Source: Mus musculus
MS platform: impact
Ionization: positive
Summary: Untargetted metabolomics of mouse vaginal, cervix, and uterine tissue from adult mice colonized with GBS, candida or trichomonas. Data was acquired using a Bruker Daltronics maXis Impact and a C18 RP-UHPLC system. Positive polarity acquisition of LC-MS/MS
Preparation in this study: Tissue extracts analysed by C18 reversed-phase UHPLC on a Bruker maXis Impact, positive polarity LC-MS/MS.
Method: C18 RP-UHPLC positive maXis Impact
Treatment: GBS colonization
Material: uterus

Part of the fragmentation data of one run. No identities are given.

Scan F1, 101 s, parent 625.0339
622.0295:999 623.0320:176 540.0065:102 477.9888:38 558.0165:35 475.9937:20

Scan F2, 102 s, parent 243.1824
102.0920:999 123.1160:430 81.0721:214 84.0824:157 128.1067:90 103.0954:65 209.0614:62 191.0254:53

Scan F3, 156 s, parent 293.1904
202.1065:999 102.0917:781 123.1174:556 145.0488:515 81.0719:189 99.0442:138 228.1208:114 203.1102:95 146.0526:62 184.1696:60 101.0256:59 202.0712:59 84.0816:45 162.0757:42 128.1080:39

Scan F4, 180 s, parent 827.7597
129.1026:999 226.1169:201 84.0824:170 244.1290:156 240.1338:145 183.1478:132 217.0807:103 213.0842:90 102.0553:86 313.1862:75 130.1062:64 258.1063:62 185.0933:57 344.1256:55 774.4014:54 187.0720:53 827.7579:51 544.2078:50

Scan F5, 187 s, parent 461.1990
461.1996:999 459.1832:469 139.1109:33 129.1024:28 137.0836:23

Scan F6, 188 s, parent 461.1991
461.1989:999 459.1840:288 102.0933:41

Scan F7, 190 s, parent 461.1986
461.2002:999 459.1827:122 202.1053:33 102.0922:24

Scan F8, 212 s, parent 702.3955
702.3972:999 644.0136:392 622.0338:165 86.0968:141 157.0981:107

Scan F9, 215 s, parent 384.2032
384.2061:999 331.2163:338 382.2019:169 89.0604:147 202.1038:132 313.2094:123 196.1337:121 123.1176:116 382.6967:95

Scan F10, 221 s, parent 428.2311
428.2331:999 425.2222:321 425.7269:201 89.0602:117 133.0856:100 202.1068:69 145.0503:63 196.0849:56 177.1117:46 221.1354:44 403.7111:41 426.2225:41

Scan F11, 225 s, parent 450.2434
450.2452:999 447.2337:301 447.7350:148 133.0872:98 448.2451:91 155.0713:89 177.1117:72 277.0966:58 89.0591:51 202.1052:43 251.0783:42 425.7302:35 221.1388:34

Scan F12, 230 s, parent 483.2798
385.0475:999 311.0807:372 367.0393:174 156.0743:152 386.0524:104 133.0852:101 156.0107:89 89.0596:76 108.0447:58 403.0582:52 349.0295:51 177.1117:42 370.0241:41 92.0502:38 173.0765:36 387.0474:35 313.0764:32 80.0564:30

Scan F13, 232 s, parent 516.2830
516.2834:999 513.2783:107 133.0854:100 89.0600:86 513.7802:74 333.0648:60 385.0508:49 514.2708:47 221.1362:41 177.1115:31 447.2193:30

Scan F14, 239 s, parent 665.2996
665.3010:999 129.1023:59 86.0985:57 120.0808:44 84.0828:28 622.0251:28 110.0694:22

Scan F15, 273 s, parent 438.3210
338.2321:999 438.3216:560 298.2010:488 339.2350:205 195.1375:115 299.2025:79 123.1175:46 184.1702:41 196.1419:37 202.1035:37 364.2519:33

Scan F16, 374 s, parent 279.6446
184.0727:999 104.1082:596 198.9671:341 136.9325:298 154.9417:298 172.9504:281 190.9611:268 180.9565:259 124.9985:222 112.9923:198 216.9786:198 131.0019:196 162.9420:178 139.0319:159 240.0993:150 246.9873:149 133.0645:142 149.0137:138

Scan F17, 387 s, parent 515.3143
459.2489:999 104.1082:337 313.2727:242 146.9810:216 460.2512:146 184.0722:54 86.0970:45 415.2228:29 314.2758:26 164.9894:25 459.1682:23 478.3301:22 485.7794:22

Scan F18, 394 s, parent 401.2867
401.2864:999 359.1878:373 341.1764:238 377.1993:114 360.1908:87 342.1844:77 115.9588:75 215.9972:63 197.9860:61 133.9688:58 140.0369:54 154.9431:54 109.1028:52 399.2092:52

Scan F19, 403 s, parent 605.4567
605.4576:999 303.2301:200 131.0859:184 161.1328:142 213.1638:135 121.1009:124 95.0870:122 119.0853:115 587.4450:114 105.0703:113 133.1013:111 107.0869:110 147.1172:110 145.1003:106 215.1789:106 493.3290:106 93.0717:103 117.0705:97

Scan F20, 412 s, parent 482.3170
283.2627:999 284.2655:204 341.3047:142 482.3156:36 342.3094:26 285.2726:25 244.0839:22

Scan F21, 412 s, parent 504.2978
283.2628:999 504.2961:277 284.2651:212 102.0924:111 380.3137:78 184.0726:46 341.3027:44 104.1076:40 142.0844:26 285.2651:26 381.3130:24 164.0067:24 461.2666:23 459.2504:22

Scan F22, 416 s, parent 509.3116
509.3139:999 507.2983:281 184.0730:82 506.3004:24

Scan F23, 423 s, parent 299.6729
184.0712:999 172.9512:264 216.9753:264 104.1077:226 190.9631:219 228.9786:217 124.9998:201 149.0125:184 198.9647:175 112.9911:169 139.0335:161 86.0979:158 136.9310:158 167.0201:156 131.0019:154 180.9548:138 154.9422:125 246.9886:70

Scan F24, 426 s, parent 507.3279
507.3269:999 461.2661:176 367.3180:113 462.2703:81 283.2609:60 341.3022:55 184.0747:53 195.0041:42 309.2808:42 342.3082:35

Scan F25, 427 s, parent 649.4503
649.4509:999 184.0726:384 185.0742:18 86.0985:12 646.4112:12

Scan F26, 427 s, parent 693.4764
693.4760:999 311.2949:262 184.0729:245 312.2996:61 311.2496:23 341.3052:20 185.0723:17

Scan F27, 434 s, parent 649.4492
649.4488:999 184.0733:212 185.0745:21 124.9976:16 341.3015:16

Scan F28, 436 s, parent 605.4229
605.4246:999 184.0728:121 342.3091:78 341.3092:31 270.3103:24 343.3066:24 271.3215:15

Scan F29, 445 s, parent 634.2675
311.2940:999 634.2677:462 510.2843:378 312.2977:198 204.0295:148 368.3531:144 511.2875:130 142.9383:54 184.0734:50 369.3510:42 313.2982:30 512.2893:26

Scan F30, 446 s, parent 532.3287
311.2946:999 532.3268:419 312.2972:264 102.0926:158 408.3475:57 313.2999:30 103.1012:23 421.3109:21

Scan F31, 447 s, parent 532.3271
311.2945:999 532.3276:389 312.2975:214 408.3405:99 102.0907:89 409.3429:26 222.0415:25

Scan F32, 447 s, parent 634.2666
311.2939:999 634.2678:488 510.2837:450 312.2974:252 204.0288:180 368.3519:169 511.2888:136 184.0736:70 142.9391:64 313.2982:45 226.9516:33 369.3507:26 512.2853:24 364.2641:24

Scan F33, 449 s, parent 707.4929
707.4923:999 184.0727:224 311.2895:52 185.0768:32 504.2685:29 705.4470:22 628.2492:21

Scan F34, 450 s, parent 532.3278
311.2936:999 532.3277:321 312.2971:224 102.0920:114 408.3442:71 409.3463:23

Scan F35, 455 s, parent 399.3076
399.3072:999 217.1047:9 311.2924:9 339.2221:7

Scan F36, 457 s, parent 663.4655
663.4662:999 184.0728:239 311.2930:23

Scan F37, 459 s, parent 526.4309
311.2920:999 341.3059:684 184.0722:641 133.0862:583 506.3665:371 327.1966:328 89.0592:311 177.1109:235 339.2154:199 337.2002:171 342.3119:171

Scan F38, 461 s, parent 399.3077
399.3075:999 311.2919:70 312.2971:25

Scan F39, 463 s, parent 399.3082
399.3070:999 311.2949:143 184.0693:33

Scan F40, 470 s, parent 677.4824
677.4815:999 184.0731:237 426.3153:19 104.1106:12 185.0769:12 133.0877:11

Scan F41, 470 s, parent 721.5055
184.0720:999 721.5089:678 185.0762:66 125.0003:45 519.2676:35 86.0960:34 373.2121:34

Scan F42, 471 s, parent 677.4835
677.4821:999 184.0721:449 185.0745:28 311.2916:20 149.0199:20 675.4444:19 297.2841:19 207.9974:19

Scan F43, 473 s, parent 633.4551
633.4554:999 311.2952:174 184.0719:74 510.2905:47 312.3009:45 226.9512:45 368.3506:27 511.2913:26 630.4254:23 631.3635:22

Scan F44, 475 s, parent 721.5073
721.5089:999 184.0729:773 185.0746:49 339.2227:27 146.9781:22 506.3543:21 719.4146:20 718.4603:19 577.5222:19

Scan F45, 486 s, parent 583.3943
583.3937:999 558.0167:101 323.1424:44 581.3743:36

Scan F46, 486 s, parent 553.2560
553.2554:999 339.2207:104 506.3582:79 419.1788:50 551.3592:42 142.9408:35 550.6243:34

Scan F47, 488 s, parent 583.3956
583.3943:999 558.0188:119 519.2641:72 581.3671:62 184.0708:50 580.3626:47

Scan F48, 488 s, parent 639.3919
639.3950:999 637.3734:220 184.0728:89 311.2928:60 636.4214:42 354.3418:39

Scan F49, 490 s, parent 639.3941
639.3935:999 637.3747:184 184.0742:101 311.2954:59 636.3987:44

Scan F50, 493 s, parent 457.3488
457.3501:999 455.3391:106 85.0291:104 184.0745:39 397.3322:39

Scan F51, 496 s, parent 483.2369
483.2349:999 142.9381:631 85.0290:54 144.9353:49 160.9497:42 341.3070:37

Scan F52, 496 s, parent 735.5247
184.0724:999 735.5220:630 185.0749:68 125.0012:25 186.0761:23

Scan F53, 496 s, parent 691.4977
691.4969:999 311.2939:415 184.0723:39 226.9505:16 689.4767:12 312.2985:12 688.4869:9

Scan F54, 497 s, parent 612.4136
612.4146:999 184.0715:34 610.4341:28

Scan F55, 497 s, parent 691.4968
691.4979:999 311.2942:754 184.0721:55 688.4789:43 226.9465:21 689.4872:20 216.9197:19 483.2419:18 312.2960:16

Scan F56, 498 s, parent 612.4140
612.4150:999 483.2322:34

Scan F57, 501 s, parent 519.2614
519.2606:999 516.3966:386 517.3955:118 515.3932:23 363.1711:18 516.2789:16 364.1686:11 184.0743:11

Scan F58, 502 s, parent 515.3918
515.3920:999 184.0737:9 512.2867:5

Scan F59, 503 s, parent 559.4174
559.4188:999 301.2126:107 519.2666:97 357.0699:46 158.9642:34 557.3474:31 556.3266:31 301.0570:25 216.9232:25 184.0701:22 557.6922:22 225.0581:20

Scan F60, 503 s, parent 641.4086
641.4075:999 639.3907:167 639.3237:28 638.3899:24 311.2974:23 184.0705:21 354.3352:21 639.6077:18 638.6061:13

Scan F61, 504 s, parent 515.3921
515.3912:999 363.1705:22

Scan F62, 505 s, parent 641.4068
641.4085:999 639.3938:231 638.3788:23 184.0742:22 311.2923:22 354.3349:21 134.0595:17 88.0767:14

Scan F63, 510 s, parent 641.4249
641.4266:999 639.3909:138 354.3351:29 184.0735:29 638.6071:29 311.2899:22 312.3026:17 88.0768:14 639.6153:13

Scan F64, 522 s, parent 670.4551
670.4567:999 311.2932:199 283.2638:140 668.6174:97 184.0724:58 667.4252:35 668.4197:33 297.2765:32

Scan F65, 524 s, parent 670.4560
670.4584:999 311.2918:119 283.2615:78 668.6125:58 284.2669:37 184.0723:26 297.2779:21 447.2936:21 312.2987:21 667.4193:18 668.4075:15

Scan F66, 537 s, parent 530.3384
530.3376:999 527.3892:677 528.3943:351 528.3181:233 329.2416:55

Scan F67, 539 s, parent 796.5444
184.0713:999 794.5302:343 795.0346:308 613.4790:258 796.5436:224 737.4717:171 614.4834:133 146.9803:108 735.5292:92 738.4736:69 185.0738:54 195.0028:51 86.0965:39 615.4772:35 736.5290:34 793.4935:32 611.4662:29 735.4692:26

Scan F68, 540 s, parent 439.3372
439.3377:999 184.8869:66 184.0689:55

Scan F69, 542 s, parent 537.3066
537.3093:999 282.2787:38 184.0701:36

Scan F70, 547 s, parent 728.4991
728.4952:999 184.0709:145 148.9978:63 320.8557:41 627.5269:35 726.5099:35 226.9477:34 585.4910:33 725.4995:32 577.5189:28 175.1336:26 311.2927:25 339.2868:25 339.3293:23 252.8705:22

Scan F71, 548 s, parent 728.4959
728.4935:999 184.0727:98 148.9947:40 726.4922:34 725.5030:32 226.9511:21 252.8705:19 158.9660:19 725.4456:18 456.8344:17 341.3065:16 577.5151:15 589.4827:14 339.3115:13 320.8559:13 185.0729:13

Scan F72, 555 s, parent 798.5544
184.0718:999 796.5422:43 185.0740:42 798.5610:41 780.5470:33 146.9809:29 796.6097:27 782.5632:25 195.0014:23 737.4673:22 781.5452:21

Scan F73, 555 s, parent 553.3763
553.3807:999 550.6241:315 551.6263:144 216.9167:51 551.3269:45

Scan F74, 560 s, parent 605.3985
605.3955:999 602.4646:685 603.4681:179 184.0715:171 200.9505:87 265.9609:86 226.9510:84 603.5322:61 158.9642:56 129.9886:53
